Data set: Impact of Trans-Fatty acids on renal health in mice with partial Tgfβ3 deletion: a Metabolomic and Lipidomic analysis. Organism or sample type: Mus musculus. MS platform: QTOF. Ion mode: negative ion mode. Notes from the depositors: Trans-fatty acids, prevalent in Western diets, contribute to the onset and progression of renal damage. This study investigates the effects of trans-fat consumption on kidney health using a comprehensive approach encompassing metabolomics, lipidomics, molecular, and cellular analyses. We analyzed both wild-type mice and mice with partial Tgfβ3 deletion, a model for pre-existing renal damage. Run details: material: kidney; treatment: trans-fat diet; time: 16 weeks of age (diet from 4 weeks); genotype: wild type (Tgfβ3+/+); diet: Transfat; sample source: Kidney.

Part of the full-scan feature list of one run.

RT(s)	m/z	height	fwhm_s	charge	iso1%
1904	789.945	8.7e2	13	-	-
1905	365.888	1.0e3	31	-	-
1905	889.939	9.8e2	297	-	-
1905	217.952	9.7e2	25	-	-
1905	157.932	8.8e2	21	-	-
1906	443.831	1.2e3	146	-	-
1906	294.886	1.0e3	9	-	-
1906	404.978	9.6e2	21	-	-
1906	362.971	8.9e2	19	-	-
1907	224.996	9.2e2	15	-	-
1908	236.977	1.0e3	27	-	-
1909	180.904	1.9e3	6	-	-
1909	119.932	1.0e3	51	-	-
1909	137.902	9.3e2	12	-	-
1910	228.964	9.7e2	12	-	-
1911	165.041	1.1e3	47	-	-
1913	135.906	1.9e3	6	-	-
1913	180.900	1.7e3	25	-	-
1913	388.875	1.1e3	22	-	-
1914	166.994	2.9e3	313	-	-
1915	118.980	1.3e3	59	-	-
1915	412.972	1.1e3	27	-	-
1915	187.941	9.5e2	14	-	-
1916	996.947	9.7e2	171	-	-
1916	1122.925	8.8e2	53	-	-
1919	129.946	9.3e2	10	-	-
1919	213.015	9.0e2	16	-	-
1920	236.929	9.1e2	34	-	-
1923	188.933	9.2e2	6	-	-
1924	163.978	9.8e2	40	-	-
1924	178.993	9.3e2	28	-	-
1925	284.932	9.3e2	31	-	-
1926	139.004	9.4e2	20	-	-
1927	130.944	2.5e3	246	-	-
1928	97.005	1.1e3	36	-	-
1928	507.874	9.2e2	55	-	-
1930	91.922	1.0e3	12	-	-
1931	439.889	1.1e3	175	-	-
1931	371.901	1.0e3	53	-	-
1931	147.011	1.0e3	72	-	-
